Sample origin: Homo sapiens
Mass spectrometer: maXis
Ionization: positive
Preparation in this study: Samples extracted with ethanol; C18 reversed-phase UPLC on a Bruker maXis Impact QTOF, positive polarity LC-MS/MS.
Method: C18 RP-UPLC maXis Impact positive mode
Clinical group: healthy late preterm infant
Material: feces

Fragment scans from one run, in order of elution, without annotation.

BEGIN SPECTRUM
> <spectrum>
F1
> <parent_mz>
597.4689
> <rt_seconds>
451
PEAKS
133.089 : 100
89.063 : 61
177.115 : 41
384.253 : 39
384.755 : 19
85.105 : 14
183.212 : 11
127.151 : 10
595.267 : 8
134.093 : 7
71.089 : 7
87.047 : 6
178.118 : 6
117.092 : 5
221.143 : 5
113.136 : 5
415.261 : 5
141.167 : 5
340.225 : 4
315.295 : 4
227.240 : 4
548.369 : 4
END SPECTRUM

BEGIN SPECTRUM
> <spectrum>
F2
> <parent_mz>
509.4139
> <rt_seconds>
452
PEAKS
89.062 : 100
133.088 : 95
296.197 : 36
177.116 : 30
85.103 : 19
296.701 : 15
327.206 : 14
71.088 : 12
183.214 : 9
283.179 : 7
87.047 : 7
134.094 : 6
195.129 : 6
274.183 : 5
318.211 : 5
239.153 : 5
127.150 : 5
111.120 : 4
99.118 : 4
441.164 : 4
205.092 : 4
367.090 : 4
END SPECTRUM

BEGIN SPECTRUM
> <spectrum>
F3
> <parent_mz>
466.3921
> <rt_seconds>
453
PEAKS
89.062 : 100
133.089 : 96
180.993 : 44
177.115 : 31
85.104 : 23
252.172 : 16
283.180 : 14
71.089 : 13
162.983 : 9
199.005 : 9
152.997 : 8
134.091 : 7
90.067 : 6
178.117 : 5
195.124 : 5
183.212 : 4
87.048 : 4
161.068 : 4
111.118 : 4
296.196 : 4
237.056 : 4
239.153 : 3
END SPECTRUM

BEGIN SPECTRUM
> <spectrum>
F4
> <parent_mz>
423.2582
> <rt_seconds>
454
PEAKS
180.993 : 100
152.998 : 50
162.982 : 37
199.004 : 15
134.986 : 11
89.062 : 5
181.996 : 4
133.088 : 4
237.057 : 3
END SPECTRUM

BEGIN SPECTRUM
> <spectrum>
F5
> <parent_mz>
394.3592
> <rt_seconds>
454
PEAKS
133.088 : 100
89.062 : 99
195.126 : 78
151.097 : 31
177.116 : 29
377.338 : 19
85.105 : 19
251.085 : 17
107.072 : 16
71.089 : 13
163.031 : 13
337.212 : 11
119.089 : 10
145.104 : 10
END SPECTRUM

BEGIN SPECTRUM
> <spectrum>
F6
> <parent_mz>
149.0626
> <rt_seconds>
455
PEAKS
105.038 : 100
95.051 : 32
77.042 : 24
149.061 : 15
106.040 : 8
END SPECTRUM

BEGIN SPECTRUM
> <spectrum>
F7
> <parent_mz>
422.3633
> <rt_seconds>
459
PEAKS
180.992 : 100
89.062 : 58
133.088 : 55
152.998 : 44
162.982 : 35
199.004 : 23
177.115 : 15
239.153 : 10
134.986 : 10
85.104 : 9
181.996 : 7
195.127 : 6
151.099 : 5
71.088 : 5
237.059 : 4
113.138 : 3
255.064 : 3
107.070 : 2
240.158 : 2
END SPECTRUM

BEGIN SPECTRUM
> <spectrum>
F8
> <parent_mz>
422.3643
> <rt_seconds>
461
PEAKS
180.992 : 100
89.062 : 58
162.982 : 45
152.997 : 43
133.088 : 35
199.002 : 19
134.986 : 14
177.114 : 14
85.104 : 9
90.065 : 9
151.098 : 8
107.072 : 6
195.125 : 6
134.091 : 6
137.061 : 5
239.154 : 5
97.105 : 4
END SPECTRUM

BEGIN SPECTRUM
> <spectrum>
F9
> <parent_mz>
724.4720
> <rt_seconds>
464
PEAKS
724.472 : 100
721.516 : 86
722.522 : 41
133.089 : 7
166.092 : 5
89.062 : 5
177.113 : 4
721.974 : 4
333.190 : 4
407.186 : 3
221.140 : 3
377.221 : 2
144.080 : 2
289.164 : 2
END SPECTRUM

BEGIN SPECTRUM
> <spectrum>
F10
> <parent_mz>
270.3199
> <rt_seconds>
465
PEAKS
270.318 : 100
85.104 : 14
71.090 : 9
105.036 : 6
END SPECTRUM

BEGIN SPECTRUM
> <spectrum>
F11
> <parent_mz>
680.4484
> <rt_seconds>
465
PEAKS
680.446 : 100
365.142 : 47
677.491 : 45
337.110 : 23
678.493 : 21
366.144 : 9
338.114 : 6
133.089 : 5
144.080 : 4
177.114 : 4
89.061 : 3
166.093 : 3
677.947 : 2
333.193 : 2
377.218 : 2
221.142 : 1
188.105 : 1
289.166 : 1
421.246 : 1
243.101 : 1
85.101 : 1
END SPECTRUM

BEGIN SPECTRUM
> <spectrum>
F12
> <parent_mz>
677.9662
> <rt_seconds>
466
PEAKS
365.142 : 100
337.110 : 52
366.145 : 23
133.088 : 13
338.115 : 10
177.115 : 10
144.079 : 8
166.094 : 7
89.062 : 6
221.141 : 4
333.197 : 4
188.105 : 3
377.219 : 3
117.093 : 3
675.474 : 3
367.148 : 3
102.070 : 2
289.163 : 2
END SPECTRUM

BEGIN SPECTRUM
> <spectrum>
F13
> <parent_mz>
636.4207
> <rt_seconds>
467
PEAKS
636.418 : 100
633.464 : 38
634.468 : 17
133.088 : 6
89.063 : 5
177.114 : 4
144.079 : 3
633.912 : 2
325.202 : 2
337.113 : 2
166.092 : 2
377.217 : 2
333.192 : 2
188.106 : 1
289.164 : 1
71.088 : 1
80.057 : 1
87.047 : 1
END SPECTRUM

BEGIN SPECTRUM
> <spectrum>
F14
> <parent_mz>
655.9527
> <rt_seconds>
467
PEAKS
338.114 : 100
337.111 : 87
133.089 : 85
177.115 : 62
89.063 : 50
339.116 : 36
144.080 : 27
166.093 : 22
377.219 : 21
188.106 : 19
333.193 : 16
124.083 : 13
289.163 : 12
654.391 : 11
653.435 : 10
221.139 : 10
285.281 : 8
210.120 : 8
415.264 : 7
365.148 : 7
443.303 : 7
421.250 : 7
END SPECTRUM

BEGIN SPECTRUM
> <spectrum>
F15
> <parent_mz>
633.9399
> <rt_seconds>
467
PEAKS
133.088 : 100
89.062 : 84
177.115 : 68
144.080 : 42
333.193 : 35
166.093 : 33
631.251 : 32
188.107 : 28
630.248 : 28
631.427 : 25
377.222 : 21
221.141 : 21
421.245 : 16
632.432 : 15
117.093 : 14
261.112 : 13
337.111 : 12
457.326 : 12
210.118 : 11
102.071 : 10
419.231 : 10
197.230 : 9
END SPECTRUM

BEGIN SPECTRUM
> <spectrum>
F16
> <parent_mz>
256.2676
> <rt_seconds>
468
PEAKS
256.268 : 100
102.094 : 12
88.078 : 11
116.107 : 3
158.157 : 3
100.079 : 3
105.037 : 3
144.143 : 2
85.104 : 2
END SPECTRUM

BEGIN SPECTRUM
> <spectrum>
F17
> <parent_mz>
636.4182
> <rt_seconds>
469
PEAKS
633.465 : 100
636.417 : 61
634.469 : 45
144.080 : 4
325.202 : 3
133.087 : 3
END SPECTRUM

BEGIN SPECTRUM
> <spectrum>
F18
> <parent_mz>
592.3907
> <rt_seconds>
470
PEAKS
589.438 : 100
592.390 : 88
590.441 : 38
133.088 : 6
89.062 : 4
177.115 : 3
144.080 : 3
END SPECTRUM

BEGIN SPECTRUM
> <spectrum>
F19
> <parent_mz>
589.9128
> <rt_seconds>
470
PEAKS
133.088 : 100
89.062 : 58
177.114 : 57
144.079 : 33
166.093 : 23
377.222 : 23
588.348 : 22
333.191 : 22
221.143 : 18
587.384 : 17
124.083 : 13
419.232 : 13
134.093 : 12
85.103 : 12
102.069 : 11
175.101 : 11
421.243 : 10
411.369 : 10
END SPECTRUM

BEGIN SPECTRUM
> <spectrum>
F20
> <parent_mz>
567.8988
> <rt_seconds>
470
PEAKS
133.088 : 100
89.062 : 89
177.114 : 84
144.079 : 48
188.107 : 30
333.194 : 27
377.221 : 27
166.093 : 21
221.141 : 16
178.119 : 15
85.104 : 14
289.169 : 14
117.093 : 13
421.244 : 11
87.046 : 11
566.343 : 10
565.377 : 10
146.098 : 9
378.232 : 8
END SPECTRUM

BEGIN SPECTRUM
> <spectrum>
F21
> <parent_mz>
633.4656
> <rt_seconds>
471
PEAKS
633.465 : 100
631.433 : 2
133.088 : 2
177.114 : 1
89.063 : 1
630.258 : 1
631.263 : 1
144.079 : 1
630.423 : 1
592.393 : 1
END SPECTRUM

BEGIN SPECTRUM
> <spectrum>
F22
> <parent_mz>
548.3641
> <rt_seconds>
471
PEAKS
545.412 : 100
548.363 : 70
546.414 : 40
545.357 : 11
337.110 : 6
133.088 : 5
545.855 : 3
89.062 : 3
177.115 : 3
END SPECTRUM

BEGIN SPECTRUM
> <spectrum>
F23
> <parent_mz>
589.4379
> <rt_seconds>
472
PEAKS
589.438 : 100
89.062 : 3
133.088 : 1
177.114 : 1
333.192 : 1
144.079 : 1
221.142 : 1
587.415 : 1
END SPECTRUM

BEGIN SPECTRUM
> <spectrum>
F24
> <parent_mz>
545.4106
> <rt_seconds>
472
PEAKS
545.411 : 100
337.110 : 4
133.087 : 3
89.063 : 2
177.115 : 2
144.078 : 1
117.093 : 1
338.116 : 1
221.143 : 1
166.095 : 1
543.345 : 1
333.188 : 1
289.168 : 1
377.221 : 1
542.317 : 1
188.106 : 1
233.083 : 1
END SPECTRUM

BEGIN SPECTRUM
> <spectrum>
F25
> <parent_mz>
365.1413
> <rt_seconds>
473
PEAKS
365.141 : 100
105.035 : 5
END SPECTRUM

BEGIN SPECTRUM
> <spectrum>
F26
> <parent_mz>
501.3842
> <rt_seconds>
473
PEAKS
501.384 : 100
499.383 : 19
133.088 : 2
177.114 : 1
89.062 : 1
144.079 : 1
498.372 : 1
85.104 : 1
END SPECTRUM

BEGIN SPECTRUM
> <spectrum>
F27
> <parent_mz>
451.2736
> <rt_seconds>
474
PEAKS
451.273 : 100
395.208 : 13
133.086 : 7
239.152 : 5
177.118 : 5
89.060 : 4
396.216 : 4
END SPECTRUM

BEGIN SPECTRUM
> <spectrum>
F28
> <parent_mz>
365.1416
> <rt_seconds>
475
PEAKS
365.140 : 100
243.097 : 5
END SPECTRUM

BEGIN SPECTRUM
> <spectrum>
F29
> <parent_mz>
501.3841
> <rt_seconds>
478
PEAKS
501.383 : 100
499.384 : 53
498.369 : 5
331.214 : 2
105.035 : 1
499.291 : 1
165.093 : 1
END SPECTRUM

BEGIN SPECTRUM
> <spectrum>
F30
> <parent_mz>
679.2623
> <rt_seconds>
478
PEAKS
365.141 : 100
337.110 : 46
677.491 : 37
366.144 : 23
338.114 : 8
367.143 : 2
END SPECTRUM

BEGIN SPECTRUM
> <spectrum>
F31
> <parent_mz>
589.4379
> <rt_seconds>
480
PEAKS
411.369 : 100
589.439 : 83
412.372 : 20
429.380 : 5
413.376 : 3
END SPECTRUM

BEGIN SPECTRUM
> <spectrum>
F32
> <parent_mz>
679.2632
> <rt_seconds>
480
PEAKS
365.141 : 100
337.110 : 57
677.493 : 44
366.145 : 23
338.114 : 11
367.147 : 4
END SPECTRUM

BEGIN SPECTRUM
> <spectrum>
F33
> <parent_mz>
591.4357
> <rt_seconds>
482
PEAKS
589.437 : 100
411.369 : 89
412.373 : 26
411.321 : 7
591.431 : 5
133.088 : 4
413.375 : 3
429.382 : 3
289.257 : 3
430.392 : 2
588.390 : 2
412.300 : 2
END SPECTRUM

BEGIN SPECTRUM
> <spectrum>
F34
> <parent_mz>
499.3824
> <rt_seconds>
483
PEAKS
499.383 : 100
497.366 : 28
496.261 : 2
133.088 : 2
177.116 : 2
261.115 : 1
END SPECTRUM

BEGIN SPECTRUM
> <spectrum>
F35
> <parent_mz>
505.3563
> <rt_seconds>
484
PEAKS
505.357 : 100
502.388 : 26
503.385 : 7
503.337 : 6
337.165 : 4
101.063 : 3
END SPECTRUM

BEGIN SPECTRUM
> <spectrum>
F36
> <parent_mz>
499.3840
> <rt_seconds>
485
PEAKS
499.383 : 100
497.280 : 31
497.369 : 30
441.217 : 11
385.152 : 5
442.215 : 3
496.271 : 2
133.088 : 2
496.352 : 1
END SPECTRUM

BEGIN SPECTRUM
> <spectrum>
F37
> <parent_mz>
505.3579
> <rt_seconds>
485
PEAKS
505.358 : 100
502.389 : 33
503.384 : 10
503.337 : 4
79.057 : 3
109.107 : 2
END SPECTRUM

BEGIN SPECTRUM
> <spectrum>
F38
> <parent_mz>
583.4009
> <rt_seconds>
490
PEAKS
583.401 : 100
337.110 : 4
581.415 : 3
581.350 : 3
117.095 : 3
558.025 : 2
389.258 : 2
580.392 : 2
447.302 : 2
89.061 : 2
186.126 : 2
267.158 : 2
323.086 : 2
END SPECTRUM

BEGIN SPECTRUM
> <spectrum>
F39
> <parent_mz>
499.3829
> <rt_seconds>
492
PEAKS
499.382 : 100
497.278 : 38
497.367 : 33
441.215 : 17
385.155 : 7
442.221 : 3
189.117 : 2
386.151 : 2
END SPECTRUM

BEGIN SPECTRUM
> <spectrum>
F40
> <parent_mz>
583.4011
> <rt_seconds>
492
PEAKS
583.402 : 100
262.995 : 5
581.396 : 4
558.025 : 4
389.249 : 3
371.238 : 2
133.089 : 2
END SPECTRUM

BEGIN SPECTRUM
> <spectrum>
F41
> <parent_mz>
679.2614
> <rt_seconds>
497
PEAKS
365.141 : 100
337.109 : 45
366.144 : 26
338.113 : 7
581.254 : 6
637.317 : 5
582.252 : 4
367.145 : 3
101.072 : 3
262.997 : 3
677.461 : 3
677.430 : 3
676.464 : 2
END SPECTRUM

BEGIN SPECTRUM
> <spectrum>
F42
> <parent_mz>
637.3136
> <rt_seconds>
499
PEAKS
581.251 : 100
637.314 : 43
393.091 : 41
582.253 : 37
525.187 : 37
337.027 : 33
147.119 : 10
526.193 : 10
394.095 : 8
469.127 : 7
239.051 : 5
583.256 : 5
338.030 : 4
581.177 : 4
189.166 : 3
325.201 : 3
635.430 : 3
133.105 : 2
527.193 : 2
449.155 : 2
END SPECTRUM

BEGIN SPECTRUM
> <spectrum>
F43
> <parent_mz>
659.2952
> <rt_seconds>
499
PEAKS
659.296 : 100
657.470 : 17
177.114 : 6
643.462 : 6
601.332 : 5
133.090 : 4
END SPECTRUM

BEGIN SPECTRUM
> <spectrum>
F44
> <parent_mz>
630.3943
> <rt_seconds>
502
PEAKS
630.392 : 100
445.315 : 12
367.118 : 10
323.094 : 10
489.350 : 9
125.001 : 8
401.291 : 8
411.150 : 7
627.455 : 7
471.340 : 7
577.397 : 6
169.028 : 6
628.462 : 5
177.117 : 5
499.193 : 5
301.108 : 5
85.102 : 5
412.156 : 5
534.363 : 5
284.268 : 5
END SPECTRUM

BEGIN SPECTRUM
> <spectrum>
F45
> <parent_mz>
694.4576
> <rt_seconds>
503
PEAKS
694.457 : 100
691.505 : 69
692.508 : 28
89.061 : 5
133.088 : 5
188.103 : 5
691.323 : 4
177.114 : 4
166.090 : 4
144.078 : 3
455.168 : 3
333.197 : 3
175.096 : 2
663.411 : 2
117.091 : 2
169.027 : 2
195.105 : 2
621.430 : 2
377.216 : 2
421.242 : 2
83.086 : 2
END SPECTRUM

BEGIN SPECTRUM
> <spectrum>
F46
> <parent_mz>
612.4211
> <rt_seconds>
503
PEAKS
612.423 : 100
609.376 : 10
608.882 : 8
609.882 : 5
610.350 : 5
315.102 : 4
269.138 : 3
610.422 : 3
259.037 : 3
133.088 : 3
265.121 : 2
447.302 : 2
175.130 : 2
209.062 : 2
389.176 : 2
609.842 : 2
327.179 : 2
180.991 : 2
331.203 : 2
563.388 : 2
283.265 : 2
331.095 : 2
END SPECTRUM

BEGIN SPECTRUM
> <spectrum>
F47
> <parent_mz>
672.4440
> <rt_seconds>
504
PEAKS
672.445 : 100
133.087 : 9
89.062 : 6
177.113 : 5
669.440 : 4
577.400 : 4
210.117 : 4
641.385 : 4
670.475 : 3
595.334 : 3
665.446 : 3
375.203 : 3
499.194 : 3
411.142 : 3
641.888 : 2
533.363 : 2
283.180 : 2
109.104 : 2
125.000 : 2
333.184 : 2
559.384 : 2
515.359 : 2
END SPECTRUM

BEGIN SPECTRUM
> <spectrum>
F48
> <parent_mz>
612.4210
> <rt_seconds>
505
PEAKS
612.423 : 100
609.385 : 15
609.353 : 10
608.877 : 10
133.090 : 4
610.347 : 4
609.879 : 3
175.136 : 3
315.100 : 3
417.240 : 2
317.171 : 2
209.060 : 2
89.062 : 2
337.111 : 2
117.090 : 2
610.439 : 2
389.177 : 2
180.996 : 2
179.069 : 2
505.342 : 2
269.139 : 2
323.094 : 2
END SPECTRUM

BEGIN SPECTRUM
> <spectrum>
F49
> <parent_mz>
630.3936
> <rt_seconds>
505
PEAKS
628.417 : 100
630.393 : 55
489.347 : 6
533.375 : 6
133.087 : 6
411.143 : 5
89.062 : 4
577.397 : 4
627.429 : 3
445.321 : 3
587.248 : 3
621.428 : 3
169.027 : 3
543.227 : 3
499.197 : 3
515.358 : 3
367.113 : 3
603.418 : 2
401.302 : 2
125.002 : 2
177.117 : 2
311.002 : 2
END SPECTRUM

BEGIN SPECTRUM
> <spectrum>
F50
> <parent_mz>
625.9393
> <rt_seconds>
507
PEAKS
623.039 : 100
622.036 : 27
624.043 : 16
541.015 : 8
540.012 : 5
477.993 : 3
478.999 : 3
559.026 : 2
END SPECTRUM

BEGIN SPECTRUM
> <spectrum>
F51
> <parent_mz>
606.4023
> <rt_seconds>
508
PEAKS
606.405 : 100
603.450 : 57
604.451 : 18
411.145 : 9
365.140 : 8
489.343 : 8
133.088 : 8
125.001 : 8
177.115 : 7
89.061 : 7
471.332 : 7
455.173 : 7
533.366 : 6
323.083 : 6
169.028 : 6
367.120 : 5
515.356 : 5
337.111 : 5
577.392 : 5
603.339 : 5
261.112 : 4
559.390 : 4
END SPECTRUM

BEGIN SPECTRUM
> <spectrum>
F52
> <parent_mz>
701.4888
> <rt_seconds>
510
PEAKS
701.488 : 100
184.076 : 8
563.516 : 4
699.455 : 4
699.429 : 3
564.519 : 3
306.284 : 3
365.144 : 3
135.120 : 2
310.284 : 2
699.534 : 2
177.113 : 2
END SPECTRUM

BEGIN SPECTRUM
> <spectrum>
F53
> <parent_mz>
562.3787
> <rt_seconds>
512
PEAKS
562.376 : 100
207.137 : 56
559.426 : 30
251.128 : 21
267.160 : 18
309.285 : 16
207.105 : 15
560.426 : 15
367.119 : 13
401.288 : 13
165.091 : 11
560.383 : 11
489.345 : 10
89.062 : 10
133.086 : 9
323.089 : 8
445.318 : 8
249.158 : 8
310.286 : 8
337.111 : 7
177.117 : 7
560.319 : 6
END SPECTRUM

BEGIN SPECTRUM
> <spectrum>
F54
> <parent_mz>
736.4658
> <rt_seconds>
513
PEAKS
308.094 : 100
165.093 : 49
179.051 : 46
233.063 : 17
309.098 : 14
162.025 : 10
166.096 : 7
310.093 : 5
733.462 : 5
180.052 : 4
733.514 : 4
184.074 : 3
245.059 : 3
734.470 : 2
291.064 : 2
130.050 : 2
END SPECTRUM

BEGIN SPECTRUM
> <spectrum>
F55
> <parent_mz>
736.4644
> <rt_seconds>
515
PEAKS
308.094 : 100
165.093 : 51
179.050 : 45
233.061 : 20
162.023 : 16
309.096 : 10
310.092 : 6
733.463 : 6
184.076 : 5
166.096 : 4
291.069 : 4
130.051 : 4
180.051 : 3
76.023 : 3
245.062 : 3
734.523 : 3
290.088 : 2
END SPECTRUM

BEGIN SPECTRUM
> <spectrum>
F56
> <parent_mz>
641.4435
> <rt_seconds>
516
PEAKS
641.444 : 100
117.093 : 3
337.107 : 3
639.458 : 3
175.134 : 2
447.299 : 2
325.203 : 2
505.341 : 2
233.178 : 1
313.209 : 1
186.125 : 1
622.427 : 1
283.265 : 1
563.391 : 1
389.257 : 1
99.083 : 1
506.339 : 1
638.369 : 1
639.384 : 1
505.294 : 1
637.904 : 1
157.125 : 1
END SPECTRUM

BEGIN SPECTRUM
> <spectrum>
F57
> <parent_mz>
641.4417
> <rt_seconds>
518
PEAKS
641.443 : 100
117.092 : 3
639.454 : 3
325.200 : 2
563.389 : 2
447.292 : 2
505.343 : 2
639.395 : 2
389.253 : 2
337.108 : 2
85.101 : 2
233.177 : 1
303.142 : 1
283.264 : 1
176.141 : 1
313.203 : 1
157.126 : 1
621.428 : 1
175.136 : 1
89.061 : 1
END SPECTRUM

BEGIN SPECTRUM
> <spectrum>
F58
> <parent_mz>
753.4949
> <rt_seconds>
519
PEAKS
753.497 : 100
184.075 : 28
401.290 : 13
323.092 : 7
367.115 : 6
337.107 : 4
339.254 : 4
751.537 : 4
279.062 : 3
357.262 : 3
463.248 : 3
445.312 : 3
750.539 : 2
446.322 : 2
177.112 : 2
337.274 : 2
393.202 : 2
402.295 : 2
507.279 : 2
END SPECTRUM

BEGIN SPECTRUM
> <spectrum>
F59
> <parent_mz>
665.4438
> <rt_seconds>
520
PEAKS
665.440 : 100
357.264 : 12
663.478 : 10
401.289 : 9
295.227 : 8
279.066 : 6
663.390 : 6
323.088 : 5
337.105 : 5
136.063 : 5
663.909 : 5
365.139 : 4
419.223 : 3
358.269 : 3
313.238 : 3
402.295 : 3
437.226 : 3
165.086 : 3
END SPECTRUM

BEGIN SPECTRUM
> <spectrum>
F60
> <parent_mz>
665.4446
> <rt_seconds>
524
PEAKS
665.445 : 100
357.265 : 17
663.481 : 11
136.064 : 9
401.292 : 9
313.238 : 8
279.062 : 7
419.224 : 5
146.985 : 4
662.493 : 3
357.227 : 3
358.266 : 3
END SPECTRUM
